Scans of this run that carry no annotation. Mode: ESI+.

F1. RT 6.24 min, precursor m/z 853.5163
256.1283:212  296.1982:294  355.1962:553  356.1996:125  357.2098:96  381.2480:380  440.2485:1000  441.2539:179  442.2632:159  509.3102:191  568.3072:132  612.4062:995  613.4100:376  614.4075:90  653.3607:512  654.3651:151  655.3668:99  666.4208:127  724.3986:231  725.4011:100  809.4534:334  810.4595:132

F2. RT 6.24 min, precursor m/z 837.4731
149.1319:94  184.0754:246  215.1391:84  227.1280:107  235.1299:77  257.1138:68  266.1536:151  271.1296:1000  272.1299:224  284.1551:159  317.2176:70  356.2198:130  365.1355:72  369.2169:265  370.1884:130  384.2139:548  385.2176:124  409.2841:67  455.2592:126  469.2663:380  470.2680:103  543.3020:67

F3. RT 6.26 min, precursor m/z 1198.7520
184.0793:11  212.1048:11  212.1463:11  215.1120:9  240.0973:16  242.1465:14  257.1251:21  279.1679:11  311.1674:12  341.2057:14  353.1838:16  359.1575:14  368.1624:15  373.1859:13  439.2032:10  498.2656:14  521.2768:10  592.3084:15  601.3123:10  620.3049:10  684.3453:10  1198.7501:1000

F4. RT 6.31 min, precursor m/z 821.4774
142.0886:113  268.1642:160  271.1285:1000  272.1314:135  353.2166:109  356.2130:128  370.1953:55  384.2113:766  385.2136:112  469.2652:391  470.2683:106

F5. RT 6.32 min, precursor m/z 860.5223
184.0737:948  256.1288:257  296.1977:271  355.1978:567  356.1999:116  381.2500:434  382.2528:84  440.2492:1000  441.2522:194  442.2640:225  509.3113:147  568.3051:177  569.3108:78  581.3658:97  612.4062:708  613.4095:288  666.4227:137  667.3779:589  668.3784:247  669.3880:104  738.4238:151  823.4685:187

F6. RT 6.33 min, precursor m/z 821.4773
102.0575:61  142.0879:96  170.0995:45  184.0726:109  215.1426:60  257.1078:55  268.1682:196  269.1646:51  271.1281:1000  272.1339:108  317.2075:91  318.2086:60  353.2145:112  356.2231:103  357.2136:44  370.1947:119  384.2108:465  385.2155:103  469.2662:351  470.2719:60

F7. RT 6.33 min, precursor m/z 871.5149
184.0727:303  256.1261:364  296.1971:308  355.1944:677  356.2082:154  382.2453:124  440.2499:1000  441.2502:141  442.2526:109  531.3076:102  568.3039:213  612.4034:136  634.3864:786  635.3932:464  648.4094:449  649.4057:136  653.3708:200  667.3804:383  668.3796:213  738.4099:176  739.4097:113  823.4684:205

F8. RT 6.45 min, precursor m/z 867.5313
256.1291:306  296.1977:222  355.1964:684  356.2001:141  381.2486:398  440.2496:1000  441.2523:251  442.2625:271  454.2650:215  509.3063:213  568.3073:169  612.4052:149  626.4223:998  627.4262:328  666.4168:137  667.3782:805  668.3803:237  669.3881:115  681.3935:113  738.4131:211  739.4191:106  823.4682:224

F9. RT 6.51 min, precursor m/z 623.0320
211.1439:53  289.9432:63  291.9398:43  324.2277:87  331.9544:117  351.9604:97  353.9552:56  393.9708:212  395.9656:41  413.9755:118  415.9719:144  455.9870:203  457.9848:58  475.9924:247  477.9893:399  478.9893:49  540.0057:1000  541.0078:109  558.0161:329  559.0195:46  623.0316:999

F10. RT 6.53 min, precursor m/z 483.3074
177.0917:112  202.0952:100  205.0844:167  229.1190:135  286.1555:134  299.1207:102  313.1750:398  314.1828:105  341.1700:686  342.1769:111  381.2051:102  383.2560:103  395.2551:174  409.2713:170  423.2521:380  423.2806:273  424.2563:86  451.2805:1000  452.2915:206  465.2889:140  466.3012:159  483.3098:240

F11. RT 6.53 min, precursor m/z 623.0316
287.9458:51  289.9432:82  329.9599:41  331.9544:123  351.9592:79  353.9577:50  373.9629:41  393.9698:225  413.9767:132  415.9727:133  455.9871:208  457.9845:53  475.9939:194  477.9886:391  478.9879:43  540.0057:1000  541.0108:112  558.0176:362  559.0215:54  623.0330:932

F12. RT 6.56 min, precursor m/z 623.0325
289.9434:72  291.9392:54  329.9580:50  331.9549:108  351.9597:85  353.9553:50  373.9671:48  393.9702:227  395.9658:40  413.9783:158  415.9715:138  455.9871:198  457.9837:58  475.9933:245  477.9884:369  478.9884:45  540.0054:1000  541.0109:123  558.0148:319  623.0316:932

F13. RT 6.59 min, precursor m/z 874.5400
184.0740:319  256.1305:240  296.1976:236  355.1970:480  356.2016:151  381.2530:246  441.2572:74  442.2660:152  454.2643:1000  455.2675:206  509.3076:156  582.3170:132  626.4231:565  627.4268:201  648.4041:124  666.4136:79  669.3882:76  681.3951:376  682.3983:192  752.4247:97  837.4777:116  838.4871:104

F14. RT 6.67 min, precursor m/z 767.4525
207.0977:515  221.1125:328  263.1240:507  279.1190:309  333.2013:416  335.1481:347  389.2299:550  405.2218:329  407.2386:262  423.2292:342  435.2397:305  447.2423:451  449.2487:266  461.2519:395  519.2523:290  573.3411:474  574.3411:396  587.3543:462  607.3434:735  621.3561:286  679.3680:375  767.4584:1000

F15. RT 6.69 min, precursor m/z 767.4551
207.0996:217  263.1251:307  333.2047:240  335.1452:340  389.2310:215  423.2306:180  435.2340:195  445.2549:297  447.2325:1000  448.2351:234  461.2486:582  475.2668:272  519.2523:182  571.3588:191  573.3431:548  574.3395:185  575.3480:222  587.3450:168  607.3453:700  608.3420:255  621.3575:185  767.4541:557

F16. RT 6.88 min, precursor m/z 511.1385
423.0874:1000  424.0902:327  425.0987:81  465.1017:46  467.1136:933  468.1185:289  469.1189:62  508.5768:164  509.5872:77  511.1396:140

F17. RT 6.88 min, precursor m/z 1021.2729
467.1119:232  468.1173:76  509.1227:103  510.1256:45  511.1381:1000  512.1410:312  513.1434:64

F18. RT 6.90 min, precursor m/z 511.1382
423.0846:1000  424.0899:317  425.0980:82  467.1113:967  468.1153:271  469.1209:51  508.5808:156  509.5814:69  511.1393:215

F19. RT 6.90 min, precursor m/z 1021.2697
467.1121:211  468.1166:98  511.1383:1000  512.1406:322  513.1449:77

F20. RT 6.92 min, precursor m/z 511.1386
423.0857:1000  424.0882:326  425.0937:53  467.1126:827  468.1155:248  469.1177:50  508.5786:157  509.5810:89  511.1434:123

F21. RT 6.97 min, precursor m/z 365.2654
95.0868:90  105.0740:71  121.0290:52  145.0497:117  146.0759:53  147.0819:61  177.1628:53  186.1547:63  229.1171:63  235.1325:1000  236.1328:84  278.1515:52  324.2972:119  326.0243:62  356.9598:56

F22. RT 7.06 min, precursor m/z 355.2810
296.3304:470  297.3331:145  338.3773:1000  339.3790:191  355.2819:786

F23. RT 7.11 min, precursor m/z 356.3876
296.3314:363  297.3332:208  338.3761:1000  339.3800:295  356.3896:110

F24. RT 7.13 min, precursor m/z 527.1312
411.0856:118  413.1014:51  423.0864:71  439.0814:251  440.0908:126  441.0923:68  457.1254:98  483.1065:1000  484.1104:307  485.1173:150  486.1210:43  527.1293:273

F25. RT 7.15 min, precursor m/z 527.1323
396.0963:41  411.0833:225  413.1037:73  423.0881:107  424.0981:43  429.1155:45  439.0820:344  440.0887:123  441.0929:100  457.1265:200  458.1362:46  467.1106:40  483.1087:1000  484.1104:475  485.1234:207  524.5725:59  527.1316:332

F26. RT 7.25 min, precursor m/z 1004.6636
135.1143:67  136.0858:60  184.0762:99  199.1342:76  199.1792:57  223.0971:58  233.2354:61  244.1407:67  249.1083:70  251.1220:65  281.0999:65  293.1321:64  319.1980:68  355.2372:77  367.1534:60  389.2224:77  479.3608:80  563.3295:62  587.3299:61  759.5109:68  1002.6485:135  1004.6579:1000

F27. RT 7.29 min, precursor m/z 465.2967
102.0934:17  120.0967:23  123.1136:22  124.1202:17  136.0510:17  141.0567:18  149.0437:20  151.0731:17  165.1139:17  196.2215:17  253.1321:19  254.2828:18  264.2608:18  311.2932:78  328.3274:18  360.0304:17  368.3031:33  368.3542:148  369.3665:21  449.2933:21  463.2800:20  465.2957:1000

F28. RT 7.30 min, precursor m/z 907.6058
465.2950:1000  466.2979:286  467.3029:47  481.2901:353  482.2933:78

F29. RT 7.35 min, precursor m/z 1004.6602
121.1033:27  145.1062:16  168.0618:16  175.1139:23  184.0797:31  197.1295:19  207.0961:16  209.1140:18  235.1403:16  318.2223:17  371.0919:17  405.2365:16  467.2664:17  467.3181:32  542.1705:16  593.3449:16  659.4219:18  705.3597:20  758.5143:91  759.5159:22  903.5308:19  1004.6665:1000

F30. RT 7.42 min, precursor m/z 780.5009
119.0843:125  137.0982:120  145.1001:144  147.1160:145  184.0763:211  215.1803:161  239.2357:184  241.1424:166  275.2020:148  282.2806:176  313.2734:1000  314.2766:179  467.3701:343  468.3789:133  479.3769:226  480.3815:192  493.3869:243  505.3885:151  571.4703:922  572.4783:452  587.4600:238  588.4717:119

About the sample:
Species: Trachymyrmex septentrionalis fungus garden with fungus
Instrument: maXis
Material: fungus garden
Strain: JKS1884
Extract: dichloromethane-methanol 2:1
Method: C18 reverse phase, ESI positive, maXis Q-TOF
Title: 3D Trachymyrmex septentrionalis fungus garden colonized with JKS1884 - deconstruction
